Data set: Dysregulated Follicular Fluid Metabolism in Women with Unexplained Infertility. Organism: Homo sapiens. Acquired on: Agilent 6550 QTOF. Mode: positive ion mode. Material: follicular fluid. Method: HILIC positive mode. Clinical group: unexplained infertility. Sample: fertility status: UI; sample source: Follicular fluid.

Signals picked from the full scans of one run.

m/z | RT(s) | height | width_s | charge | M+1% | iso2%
276.0959 | 829 | 6.8e3 | 19 | - | - | -
150.0565 | 829 | 4.3e3 | 27 | - | - | -
295.0931 | 829 | 3.5e3 | 20 | - | - | -
413.1371 | 829 | 3.4e3 | 24 | - | - | -
339.1832 | 829 | 2.3e3 | 19 | - | - | -
490.2649 | 829 | 2.1e3 | 397 | - | - | -
325.1798 | 829 | 1.8e3 | 89 | - | - | -
201.1205 | 829 | 1.5e3 | 194 | - | - | -
312.1617 | 829 | 1.4e3 | 113 | - | - | -
505.2754 | 829 | 1.3e3 | 60 | - | - | -
420.1927 | 829 | 1.3e3 | 226 | - | - | -
142.0847 | 834 | 6.9e3 | 29 | - | - | -
341.0978 | 834 | 5.3e3 | 38 | - | - | -
166.0844 | 834 | 4.8e3 | 52 | - | - | -
294.1158 | 834 | 4.1e3 | 29 | - | - | -
120.0791 | 834 | 3.8e3 | 38 | - | - | -
230.1023 | 834 | 2.8e3 | 24 | - | - | -
136.0597 | 834 | 2.8e3 | 40 | - | - | -
141.1006 | 834 | 2.3e3 | 151 | - | - | -
403.1880 | 836 | 2.8e3 | 16 | - | - | -
269.1121 | 836 | 2.2e3 | 90 | - | - | -
436.2234 | 836 | 1.7e3 | 289 | - | - | -
160.1308 | 836 | 1.1e3 | 27 | - | - | -
252.1051 | 841 | 8.0e3 | 29 | - | - | -
291.1153 | 841 | 4.2e3 | 53 | - | - | -
113.0334 | 841 | 2.2e3 | 32 | - | - | -
138.0540 | 841 | 2.1e3 | 368 | - | - | -
201.0422 | 841 | 1.6e3 | 48 | - | - | -
155.0793 | 841 | 1.4e3 | 171 | - | - | -
369.1347 | 844 | 4.3e3 | 24 | - | - | -
290.1299 | 844 | 4.1e3 | 27 | - | - | -
216.1317 | 844 | 2.5e3 | 31 | - | - | -
419.0818 | 844 | 1.9e3 | 123 | - | - | -
199.1055 | 844 | 1.9e3 | 24 | - | - | -
215.0965 | 844 | 1.3e3 | 21 | - | - | -
169.0953 | 844 | 1.3e3 | 56 | - | - | -
200.0537 | 850 | 4.9e3 | 31 | - | - | -
200.0900 | 850 | 4.6e3 | 44 | - | - | -
182.0425 | 850 | 4.6e3 | 28 | - | - | -
172.0583 | 850 | 4.6e3 | 36 | - | - | -
